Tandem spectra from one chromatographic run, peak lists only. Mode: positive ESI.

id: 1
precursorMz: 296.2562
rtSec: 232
peak_mz: [180.1750, 100.0756, 155.1171, 181.1774, 110.0997, 72.0818, 208.1711, 171.1513, 70.0651, 112.1098, 69.0693, 279.2433]
intensity: [999, 462, 170, 156, 100, 97, 96, 85, 51, 35, 33, 31]

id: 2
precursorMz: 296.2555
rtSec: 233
peak_mz: [180.1746, 100.0756, 181.1776, 155.1191, 171.1479, 110.0974, 208.1699, 72.0812, 70.0630, 296.2581, 112.1115]
intensity: [999, 511, 122, 121, 111, 93, 88, 76, 74, 39, 33]

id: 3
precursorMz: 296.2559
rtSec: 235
peak_mz: [180.1745, 100.0756, 155.1187, 171.1502, 181.1769, 72.0795, 208.1686, 70.0643, 110.0966, 101.0756]
intensity: [999, 418, 158, 119, 115, 101, 95, 72, 70, 39]

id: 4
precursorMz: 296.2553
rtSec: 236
peak_mz: [180.1749, 100.0756, 110.0982, 171.1487, 155.1170, 181.1781, 72.0818, 208.1711, 70.0638, 72.0430, 101.0780, 279.2404]
intensity: [999, 461, 137, 137, 125, 108, 95, 83, 70, 43, 37, 31]

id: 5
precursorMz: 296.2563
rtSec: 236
peak_mz: [180.1745, 100.0759, 181.1748, 110.0971, 155.1173, 171.1483, 208.1777, 72.0806, 70.0652, 101.0776]
intensity: [999, 436, 133, 121, 107, 98, 70, 67, 66, 31]

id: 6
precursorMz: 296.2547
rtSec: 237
peak_mz: [180.1747, 100.0766, 155.1181, 110.0962, 181.1789, 208.1736, 72.0823, 171.1520, 70.0635, 156.1197, 108.0786]
intensity: [999, 429, 187, 139, 116, 105, 80, 79, 75, 37, 37]

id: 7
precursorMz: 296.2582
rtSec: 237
peak_mz: [180.1749, 100.0763, 155.1203, 181.1777, 110.0948, 208.1735, 171.1476, 72.0797, 70.0652, 171.1757, 209.1733, 169.1364, 72.0435]
intensity: [999, 375, 191, 175, 146, 136, 93, 82, 58, 51, 36, 34, 30]

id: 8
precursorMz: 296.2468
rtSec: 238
peak_mz: [180.1750, 100.0760, 155.1190, 208.1684, 181.1759, 110.0972, 171.1492, 72.0810, 70.0667, 209.1691, 101.0797, 108.0822, 84.0793]
intensity: [999, 451, 144, 142, 115, 109, 96, 59, 58, 41, 38, 36, 30]

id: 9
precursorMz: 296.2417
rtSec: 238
peak_mz: [180.1750, 100.0767, 181.1769, 110.0961, 155.1169, 208.1726, 70.0649, 171.1509, 72.0816, 69.0716, 209.1774, 169.1317, 72.0486]
intensity: [999, 469, 155, 135, 126, 102, 96, 82, 49, 48, 39, 34, 31]

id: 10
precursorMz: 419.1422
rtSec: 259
peak_mz: [179.0708, 197.0807, 151.0746, 161.0598, 180.0713, 239.0870, 81.0696, 152.0750, 198.0865, 109.0641, 135.0789, 120.0657, 169.0887]
intensity: [999, 733, 602, 150, 138, 123, 122, 84, 77, 67, 50, 35, 31]

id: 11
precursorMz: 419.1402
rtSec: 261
peak_mz: [179.0719, 197.0817, 151.0754, 198.0834, 180.0754, 81.0695, 161.0600, 133.0651, 239.0885, 109.0655, 152.0789, 135.0821, 169.0829, 73.0275]
intensity: [999, 901, 570, 218, 196, 182, 178, 125, 114, 110, 97, 76, 57, 40]

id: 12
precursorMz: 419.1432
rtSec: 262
peak_mz: [179.0709, 197.0820, 151.0746, 152.0783, 161.0594, 180.0771, 81.0707, 239.0952, 198.0891, 109.0641, 133.0656, 169.0922, 135.0782, 162.0604]
intensity: [999, 939, 584, 189, 182, 153, 126, 115, 113, 102, 82, 79, 55, 38]

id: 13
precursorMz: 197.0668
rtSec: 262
peak_mz: [81.0689, 105.0693, 79.0538, 133.0650, 151.0761, 103.0555, 77.0395, 91.0549, 95.0850, 82.0810, 93.0813, 67.0529, 71.0124, 124.0808]
intensity: [999, 348, 320, 118, 108, 96, 92, 91, 89, 73, 59, 55, 50, 47]

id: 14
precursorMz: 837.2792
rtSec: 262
peak_mz: [257.1021, 197.0821, 239.0935, 179.0692, 341.1184, 323.1060, 258.1033, 401.1384, 383.2249, 383.1264, 198.0864, 151.0708, 579.1923, 371.9811]
intensity: [999, 945, 717, 426, 157, 127, 96, 95, 80, 79, 75, 73, 63, 58]

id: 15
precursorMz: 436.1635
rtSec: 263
peak_mz: [179.0706, 197.0800, 151.0789, 85.0251, 180.0788, 161.0620, 239.0901, 133.0630, 198.0982, 221.0944, 81.0720]
intensity: [999, 542, 225, 187, 180, 119, 111, 104, 91, 90, 49]

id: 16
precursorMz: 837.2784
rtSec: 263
peak_mz: [197.0806, 257.1028, 239.0915, 179.0684, 341.1206, 258.1091, 383.1313, 198.0828, 240.0981, 401.1449, 323.1143, 341.1907, 342.1305, 579.2145]
intensity: [999, 757, 590, 455, 122, 108, 104, 89, 67, 56, 53, 53, 42, 37]

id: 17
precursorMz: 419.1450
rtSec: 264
peak_mz: [179.0710, 197.0825, 151.0757, 161.0630, 198.0867, 81.0706, 239.0891, 180.0745, 152.0763, 109.0655, 133.0652, 169.0868, 257.0959, 240.1033]
intensity: [999, 900, 580, 189, 175, 146, 142, 120, 100, 99, 68, 53, 45, 34]

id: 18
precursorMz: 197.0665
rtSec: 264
peak_mz: [81.0691, 105.0695, 133.0635, 79.0539, 77.0420, 82.0742, 91.0537, 103.0545, 95.0834, 151.0772, 117.0686, 71.0168, 95.0483, 115.0549]
intensity: [999, 180, 169, 150, 79, 75, 69, 66, 59, 58, 50, 49, 47, 46]

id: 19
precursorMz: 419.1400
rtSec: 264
peak_mz: [179.0717, 197.0805, 151.0766, 161.0614, 198.0858, 239.0965, 180.0713, 81.0686, 109.0635, 152.0775, 133.0618, 169.0868, 135.0833, 257.1030]
intensity: [999, 819, 618, 215, 136, 135, 133, 127, 120, 78, 49, 44, 42, 41]

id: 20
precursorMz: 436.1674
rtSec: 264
peak_mz: [179.0717, 151.0757, 197.0810, 180.0744, 161.0627, 97.0287, 198.0855, 85.0280, 127.0359, 133.0648, 239.0994, 107.0919, 109.0614]
intensity: [999, 345, 316, 139, 91, 79, 75, 71, 68, 68, 54, 47, 47]

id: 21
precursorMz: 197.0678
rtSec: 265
peak_mz: [81.0693, 105.0691, 133.0650, 79.0548, 151.0752, 77.0367, 161.0549, 109.0602, 82.0715, 91.0577, 179.0737, 95.0843, 111.0829]
intensity: [999, 282, 175, 174, 125, 89, 57, 54, 47, 40, 38, 33, 32]

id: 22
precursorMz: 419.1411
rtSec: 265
peak_mz: [179.0700, 197.0821, 151.0746, 239.0920, 161.0607, 81.0697, 109.0634, 198.0808, 133.0650, 180.0733, 152.0789, 257.0995, 135.0768, 169.0867]
intensity: [999, 874, 627, 159, 150, 137, 129, 126, 98, 61, 51, 50, 50, 32]

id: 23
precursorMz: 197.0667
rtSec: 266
peak_mz: [81.0693, 105.0712, 133.0640, 79.0522, 161.0562, 93.0698, 151.0739, 77.0398, 103.0485, 91.0571, 71.0099, 95.0862, 67.0297, 82.0745]
intensity: [999, 249, 187, 171, 74, 67, 57, 54, 53, 51, 48, 44, 39, 36]

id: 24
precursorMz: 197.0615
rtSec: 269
peak_mz: [81.0697, 105.0699, 133.0644, 79.0556, 115.0558, 93.0692, 107.0548, 77.0390, 95.0852, 71.0091, 161.0578, 137.0574, 82.0730, 151.0756]
intensity: [999, 322, 213, 129, 122, 104, 97, 87, 74, 67, 64, 60, 51, 50]

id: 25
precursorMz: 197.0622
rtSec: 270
peak_mz: [81.0688, 105.0690, 79.0517, 133.0646, 77.0379, 95.0851, 91.0532, 82.0730, 161.0597, 109.0625, 103.0602]
intensity: [999, 343, 175, 151, 102, 101, 73, 58, 49, 48, 47]

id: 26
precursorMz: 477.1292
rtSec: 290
peak_mz: [163.0383, 325.0935, 164.0419, 181.0484, 153.0574, 97.0300, 326.0989, 177.0509, 135.0374]
intensity: [999, 193, 124, 95, 88, 65, 58, 55, 48]

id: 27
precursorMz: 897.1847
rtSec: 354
peak_mz: [449.1051, 450.1091, 287.0473, 451.1078, 451.1669]
intensity: [999, 352, 111, 41, 38]

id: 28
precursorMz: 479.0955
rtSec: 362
peak_mz: [317.0670, 163.0376, 318.0713, 325.0940, 164.0460, 319.0717, 181.0492]
intensity: [999, 545, 195, 145, 103, 72, 66]

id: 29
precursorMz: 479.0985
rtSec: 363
peak_mz: [317.0654, 163.0376, 318.0652, 319.0639, 325.0909, 326.0998, 164.0462, 275.1136, 302.0452, 327.1025, 175.0959]
intensity: [999, 318, 148, 62, 62, 48, 45, 35, 35, 34, 31]

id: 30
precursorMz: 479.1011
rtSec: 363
peak_mz: [317.0673, 163.0387, 318.0649, 135.0413, 179.0690, 85.0342, 164.0437, 302.1978, 325.0968, 223.1072]
intensity: [999, 369, 179, 55, 42, 40, 39, 39, 37, 33]

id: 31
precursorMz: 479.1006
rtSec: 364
peak_mz: [317.0662, 163.0410, 318.0753, 325.0958, 319.0656, 149.0873]
intensity: [999, 177, 155, 62, 32, 31]

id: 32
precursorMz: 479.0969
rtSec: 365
peak_mz: [317.0649, 318.0687, 163.0383, 319.0675, 155.1082, 325.1103]
intensity: [999, 287, 267, 40, 37, 31]

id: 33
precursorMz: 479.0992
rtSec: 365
peak_mz: [317.0665, 318.0739, 163.0406, 319.0797, 325.0969, 287.0507, 302.0451]
intensity: [999, 141, 126, 59, 45, 37, 30]

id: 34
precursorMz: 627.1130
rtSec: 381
peak_mz: [303.0510, 163.0398, 304.0552, 164.0430, 325.0910, 300.9961, 302.0361, 289.0637]
intensity: [999, 444, 175, 141, 85, 42, 39, 35]

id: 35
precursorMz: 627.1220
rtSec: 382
peak_mz: [303.0486, 163.0390, 304.0603, 325.0854, 301.0443, 164.0435, 303.1565, 221.0852]
intensity: [999, 280, 166, 57, 55, 49, 41, 33]

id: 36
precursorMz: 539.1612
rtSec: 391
peak_mz: [179.0715, 197.0825, 181.0482, 163.0391, 161.0593, 151.0742, 180.0715, 323.1295, 182.0545, 198.0840, 85.0321, 133.0655, 109.0655, 359.1115]
intensity: [999, 597, 554, 386, 128, 106, 74, 62, 62, 54, 43, 42, 40, 38]

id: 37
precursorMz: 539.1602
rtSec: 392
peak_mz: [179.0710, 181.0495, 197.0809, 163.0373, 151.0767, 161.0587, 198.0864, 180.0755, 182.0510, 109.0620, 133.0649, 359.1049, 323.1157, 360.1306]
intensity: [999, 650, 644, 306, 116, 116, 82, 77, 74, 56, 53, 36, 35, 32]

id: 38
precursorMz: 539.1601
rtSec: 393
peak_mz: [179.0704, 181.0492, 197.0836, 163.0408, 180.0697, 161.0607, 151.0744, 198.0789, 133.0658, 169.0859, 182.0552, 164.0404, 109.0643]
intensity: [999, 455, 435, 379, 163, 140, 108, 74, 53, 53, 41, 37, 31]

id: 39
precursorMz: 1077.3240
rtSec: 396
peak_mz: [377.1226, 197.0807, 359.1138, 181.0522, 378.1252, 179.0720, 539.1807, 163.0378, 375.1210, 341.1557, 343.0869, 521.1559, 341.1020, 325.0893]
intensity: [999, 494, 322, 270, 217, 173, 163, 139, 132, 97, 91, 84, 74, 72]

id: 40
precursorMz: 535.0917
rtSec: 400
peak_mz: [177.0548, 287.0542, 179.0681, 288.0598, 339.1029, 178.0576, 321.0983, 195.0640, 145.0313, 340.1047, 491.0715, 517.1305, 161.0686, 449.1277]
intensity: [999, 945, 225, 207, 205, 128, 92, 53, 49, 47, 47, 47, 47, 46]

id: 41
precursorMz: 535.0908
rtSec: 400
peak_mz: [287.0555, 177.0571, 288.0566, 179.0707, 339.1038, 178.0595, 321.0999]
intensity: [999, 371, 143, 75, 70, 35, 34]

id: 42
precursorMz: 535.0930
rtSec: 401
peak_mz: [287.0563, 177.0539, 288.0583, 535.0999, 179.0711, 145.0250, 289.0508, 99.0424]
intensity: [999, 234, 204, 68, 38, 36, 31, 30]

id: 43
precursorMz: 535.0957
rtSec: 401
peak_mz: [287.0550, 288.0549, 177.0568, 289.0711]
intensity: [999, 210, 200, 49]

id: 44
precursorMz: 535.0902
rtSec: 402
peak_mz: [287.0564, 288.0583, 177.0523, 321.0952]
intensity: [999, 176, 132, 32]

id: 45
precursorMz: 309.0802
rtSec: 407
peak_mz: [163.0380, 164.0420, 135.0474, 145.0289, 85.0809, 83.0460, 111.0433, 227.1705, 163.1456, 86.0345, 117.0291]
intensity: [999, 150, 135, 89, 58, 50, 48, 44, 43, 42, 42]

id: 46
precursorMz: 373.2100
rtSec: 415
peak_mz: [211.1679, 193.1604, 175.1484, 85.0290, 109.1047, 137.0974, 212.1762, 123.0751, 135.1167, 119.0827, 165.1268, 111.0806, 133.0986, 121.1030]
intensity: [999, 528, 492, 220, 219, 208, 190, 167, 136, 135, 131, 102, 99, 95]

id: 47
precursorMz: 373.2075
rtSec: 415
peak_mz: [211.1714, 193.1578, 175.1481, 85.0281, 135.1171, 109.0995, 137.0962, 111.0771, 119.0846, 149.1365, 145.0472, 176.1557, 133.1049, 125.0930]
intensity: [999, 400, 337, 280, 230, 223, 218, 128, 117, 115, 112, 109, 107, 97]

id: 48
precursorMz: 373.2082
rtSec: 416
peak_mz: [211.1690, 193.1552, 85.0291, 175.1495, 137.0942, 135.1168, 109.1010, 194.1620, 107.0879, 121.0967, 165.1583, 123.0834, 212.1735, 133.1059]
intensity: [999, 373, 337, 326, 316, 312, 253, 132, 129, 119, 116, 111, 104, 88]

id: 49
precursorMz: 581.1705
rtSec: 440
peak_mz: [163.0377, 325.0948, 164.0392, 179.0708, 137.0577, 151.0739, 307.0846, 326.0865, 205.0930]
intensity: [999, 129, 113, 74, 59, 59, 59, 52, 45]

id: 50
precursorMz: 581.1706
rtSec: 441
peak_mz: [163.0391, 325.0950, 179.0692, 164.0402, 181.0570, 307.0988, 198.0962, 545.1767]
intensity: [999, 187, 168, 161, 47, 42, 41, 37]

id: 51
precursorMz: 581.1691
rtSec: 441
peak_mz: [163.0371, 325.0955, 164.0415, 307.0788, 179.0797, 239.0927, 145.0244, 181.0550, 127.0345, 182.0639]
intensity: [999, 163, 126, 77, 69, 49, 45, 43, 33, 31]

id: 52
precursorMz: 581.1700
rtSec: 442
peak_mz: [163.0384, 164.0420, 325.0937, 179.0700, 181.0457, 151.0717, 326.0797, 307.0829]
intensity: [999, 150, 144, 104, 41, 34, 32, 31]

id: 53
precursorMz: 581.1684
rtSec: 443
peak_mz: [163.0404, 164.0413, 179.0716, 325.0908, 307.0745, 109.0648, 181.0493, 239.0844, 135.0550]
intensity: [999, 176, 146, 132, 46, 45, 44, 32, 31]

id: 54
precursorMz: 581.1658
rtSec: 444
peak_mz: [163.0378, 325.0870, 179.0700, 164.0455, 181.0494, 326.0913, 307.0829]
intensity: [999, 151, 134, 109, 71, 41, 36]

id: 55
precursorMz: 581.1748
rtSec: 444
peak_mz: [163.0384, 164.0419, 325.0943, 179.0745, 307.0846, 181.0517]
intensity: [999, 114, 111, 90, 55, 48]

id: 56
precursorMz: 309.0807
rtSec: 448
peak_mz: [163.0386, 145.0325, 135.0473, 164.0427, 117.0330, 83.0465, 81.0362, 81.0669, 89.0386, 93.0673]
intensity: [999, 118, 106, 101, 40, 36, 34, 32, 32, 30]

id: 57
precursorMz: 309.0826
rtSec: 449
peak_mz: [163.0393, 135.0446, 145.0286, 164.0421, 117.0323, 111.0445]
intensity: [999, 154, 143, 131, 105, 37]

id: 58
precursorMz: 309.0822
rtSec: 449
peak_mz: [163.0390, 145.0292, 164.0432, 135.0448, 117.0328, 89.0373]
intensity: [999, 152, 118, 114, 36, 32]

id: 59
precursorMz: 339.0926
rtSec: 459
peak_mz: [177.0551, 145.0313, 117.0302, 178.0575, 71.0499, 199.1175, 328.4049, 93.0817, 89.0475]
intensity: [999, 310, 131, 112, 63, 62, 58, 57, 55]

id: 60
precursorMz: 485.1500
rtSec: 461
peak_mz: [177.0515, 85.0278, 129.0528, 71.0499, 339.1048, 178.0546, 145.0294, 287.0872, 195.0650, 259.0973, 127.0365, 205.1068, 340.1052, 147.0609]
intensity: [999, 443, 307, 183, 119, 90, 83, 50, 50, 50, 46, 46, 41, 34]

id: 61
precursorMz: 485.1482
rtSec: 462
peak_mz: [177.0541, 85.0280, 71.0476, 129.0565, 339.1078, 147.0634, 178.0589, 137.0622, 127.0354, 145.0249, 340.1090, 205.0591]
intensity: [999, 402, 254, 209, 162, 82, 82, 57, 48, 44, 40, 37]

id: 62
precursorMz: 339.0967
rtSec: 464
peak_mz: [177.0542, 145.0254, 178.0569, 97.0275, 146.0269, 117.0378, 69.0311, 109.1029, 149.0672, 208.2040]
intensity: [999, 355, 136, 69, 58, 47, 43, 41, 38, 38]

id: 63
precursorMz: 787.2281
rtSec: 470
peak_mz: [309.0958, 291.0877, 163.0376, 310.0984, 292.0919, 311.0996]
intensity: [999, 360, 128, 125, 93, 40]

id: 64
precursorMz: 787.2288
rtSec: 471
peak_mz: [309.0951, 291.0865, 163.0419, 310.1004, 292.0960, 311.0929, 325.0933]
intensity: [999, 361, 252, 134, 65, 35, 35]

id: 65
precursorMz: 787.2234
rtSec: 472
peak_mz: [309.0945, 291.0851, 310.1000, 163.0384, 292.0876, 769.2247]
intensity: [999, 236, 177, 156, 46, 46]

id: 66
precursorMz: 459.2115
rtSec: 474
peak_mz: [211.1699, 193.1537, 212.1738, 85.0280, 175.1432, 127.0385, 191.1512, 149.1313, 137.0957, 147.0289, 213.1572, 121.0969]
intensity: [999, 262, 195, 141, 112, 90, 73, 71, 60, 50, 50, 47]

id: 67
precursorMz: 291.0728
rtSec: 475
peak_mz: [163.0388, 145.0298, 164.0381, 135.0417, 83.0520, 117.0321, 89.0631, 89.0342, 111.0462, 175.0335, 69.0772]
intensity: [999, 116, 102, 99, 96, 75, 68, 51, 50, 50, 49]

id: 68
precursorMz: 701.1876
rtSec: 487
peak_mz: [163.0394, 325.0876, 179.0709, 164.0412, 326.0901, 359.1158, 313.0849, 163.1254, 81.0846, 181.0579]
intensity: [999, 116, 105, 93, 81, 45, 40, 38, 37, 37]

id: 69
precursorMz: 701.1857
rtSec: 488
peak_mz: [163.0379, 179.0702, 325.0949, 197.0780, 164.0428, 307.0783, 181.0532]
intensity: [999, 173, 123, 82, 79, 44, 35]

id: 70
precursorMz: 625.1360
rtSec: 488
peak_mz: [287.0548, 177.0538, 288.0608, 178.0535, 321.0895, 289.0623, 339.1168]
intensity: [999, 759, 221, 91, 59, 52, 50]

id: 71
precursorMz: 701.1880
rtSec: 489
peak_mz: [163.0390, 325.0916, 181.0512, 179.0697, 164.0428, 197.0820, 189.1686, 326.1212, 161.0751, 503.1976, 283.1743]
intensity: [999, 215, 154, 140, 119, 61, 45, 45, 42, 38, 35]

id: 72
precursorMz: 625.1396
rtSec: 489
peak_mz: [287.0539, 177.0559, 288.0678, 339.1072, 321.0926, 178.0584]
intensity: [999, 420, 145, 99, 67, 46]

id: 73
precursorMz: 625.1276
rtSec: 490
peak_mz: [287.0555, 177.0593, 288.0641, 339.1041, 178.0515, 290.0846, 340.2563]
intensity: [999, 241, 137, 66, 53, 45, 42]

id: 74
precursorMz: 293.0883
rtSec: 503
peak_mz: [147.0444, 119.0469, 148.0453, 111.0774]
intensity: [999, 150, 105, 31]

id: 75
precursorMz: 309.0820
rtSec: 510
peak_mz: [163.0399, 164.0397, 83.0489, 135.0434, 145.0489, 147.0433, 146.0267, 117.0325]
intensity: [999, 129, 114, 98, 68, 63, 47, 41]

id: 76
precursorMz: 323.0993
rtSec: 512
peak_mz: [177.0557, 145.0288, 117.0330, 163.0359, 178.0563, 213.0420, 89.0428, 171.1081]
intensity: [999, 201, 122, 107, 106, 49, 45, 45]

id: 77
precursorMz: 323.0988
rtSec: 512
peak_mz: [177.0541, 145.0266, 163.0380, 178.0627, 85.0298, 179.0870, 146.0456]
intensity: [999, 319, 112, 46, 35, 34, 31]

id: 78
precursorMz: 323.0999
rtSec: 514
peak_mz: [177.0556, 145.0283, 178.0581, 163.0423, 85.0250, 149.0589, 137.0746, 154.1079, 91.0573, 111.0555, 175.1284, 321.0946, 117.0355]
intensity: [999, 504, 134, 130, 120, 64, 55, 54, 51, 48, 47, 47, 43]

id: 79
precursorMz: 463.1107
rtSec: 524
peak_mz: [301.0690, 302.0748, 301.1935, 183.1816]
intensity: [999, 175, 36, 30]

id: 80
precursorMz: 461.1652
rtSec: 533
peak_mz: [195.0662, 181.0877, 235.0999, 431.1784, 263.0876, 197.0829, 432.1655, 196.0684, 154.0548, 166.0672, 236.1001, 182.0816, 195.1451, 402.1823]
intensity: [999, 651, 616, 416, 358, 117, 110, 86, 82, 76, 69, 65, 62, 57]

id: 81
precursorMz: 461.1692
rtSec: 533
peak_mz: [181.0872, 195.0660, 235.0959, 431.1678, 263.1008, 196.0670, 432.1757, 236.1026, 197.0861, 385.1536, 301.0609, 136.0547, 86.0653, 401.1564]
intensity: [999, 898, 873, 541, 292, 230, 148, 108, 87, 81, 80, 64, 62, 62]

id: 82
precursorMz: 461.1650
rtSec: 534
peak_mz: [195.0651, 235.0961, 181.0875, 431.1662, 263.0869, 197.0767, 432.1604, 207.0991, 236.0985, 182.0887, 166.0668, 169.0836, 433.2072, 261.1297]
intensity: [999, 827, 781, 341, 262, 146, 121, 120, 110, 99, 96, 95, 84, 75]

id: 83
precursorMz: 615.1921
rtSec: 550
peak_mz: [287.0549, 288.0567, 299.0531, 597.2130, 121.1028, 149.0925, 435.1340, 598.1673, 311.1561]
intensity: [999, 234, 102, 85, 71, 55, 48, 40, 40]

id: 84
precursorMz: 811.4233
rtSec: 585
peak_mz: [437.3375, 455.3556, 438.3496, 456.3594, 409.3509, 149.1340, 163.0619, 177.0350, 207.1731, 397.3119, 391.3443, 203.1788, 410.3472, 189.1604]
intensity: [999, 737, 343, 291, 239, 149, 140, 135, 128, 126, 114, 113, 106, 102]

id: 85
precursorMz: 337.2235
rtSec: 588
peak_mz: [147.0812, 121.0650, 161.0980, 145.0989, 175.1115, 95.0840, 109.1007, 133.1013, 69.0691, 131.0850, 273.2166, 81.0718, 255.2094, 105.0701]
intensity: [999, 518, 400, 294, 237, 214, 212, 187, 185, 167, 167, 161, 151, 148]

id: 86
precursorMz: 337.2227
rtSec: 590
peak_mz: [147.0800, 121.0650, 105.0680, 147.1135, 273.2172, 161.0948, 175.1126, 131.0831, 259.2021, 135.0811, 189.0887, 175.1482, 163.1090, 81.0697]
intensity: [999, 521, 252, 244, 202, 182, 173, 169, 160, 149, 140, 139, 137, 126]

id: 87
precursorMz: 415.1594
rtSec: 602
peak_mz: [151.0747, 195.0621, 385.1627, 181.0851, 219.1021, 165.0521, 249.1025, 152.0794, 81.0350, 189.0966, 97.1002, 217.1254]
intensity: [999, 152, 100, 98, 96, 92, 81, 75, 65, 56, 55, 52]

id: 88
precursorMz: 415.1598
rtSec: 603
peak_mz: [151.0742, 195.0635, 181.0899, 385.1812, 165.0527, 189.0893, 219.0947, 152.0796, 96.0592, 249.1066, 180.1281, 257.2043, 182.0933, 188.0868]
intensity: [999, 220, 171, 143, 141, 130, 116, 80, 72, 72, 67, 61, 53, 52]

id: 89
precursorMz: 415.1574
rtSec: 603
peak_mz: [151.0764, 181.0820, 195.0661, 165.0506, 219.1017, 385.1638, 190.0963, 189.0894, 165.0892, 188.0806, 152.0741, 108.0971, 182.0880]
intensity: [999, 197, 170, 117, 103, 74, 68, 62, 61, 58, 57, 55, 53]

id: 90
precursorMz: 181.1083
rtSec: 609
peak_mz: [107.0849, 93.0698, 135.1149, 121.1021, 95.0849, 79.0551, 105.0698, 91.0553, 81.0707, 119.0844, 145.1016, 77.0392, 163.1141, 121.0660]
intensity: [999, 720, 613, 481, 429, 324, 303, 232, 223, 211, 209, 208, 198, 171]

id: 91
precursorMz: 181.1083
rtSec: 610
peak_mz: [107.0856, 93.0705, 135.1167, 121.1012, 79.0536, 91.0548, 163.1115, 95.0861, 105.0713, 121.0641, 119.0844, 139.0740, 81.0693, 77.0383]
intensity: [999, 796, 710, 541, 516, 460, 383, 365, 301, 278, 261, 240, 232, 224]

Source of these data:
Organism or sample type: Eremophila battii
Instrument: micrOTOF-Q II
Preparation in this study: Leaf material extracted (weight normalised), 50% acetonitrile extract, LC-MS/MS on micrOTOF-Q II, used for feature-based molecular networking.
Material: leaf extract
Phylogenetic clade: h12
Setting: eremean
Dataset: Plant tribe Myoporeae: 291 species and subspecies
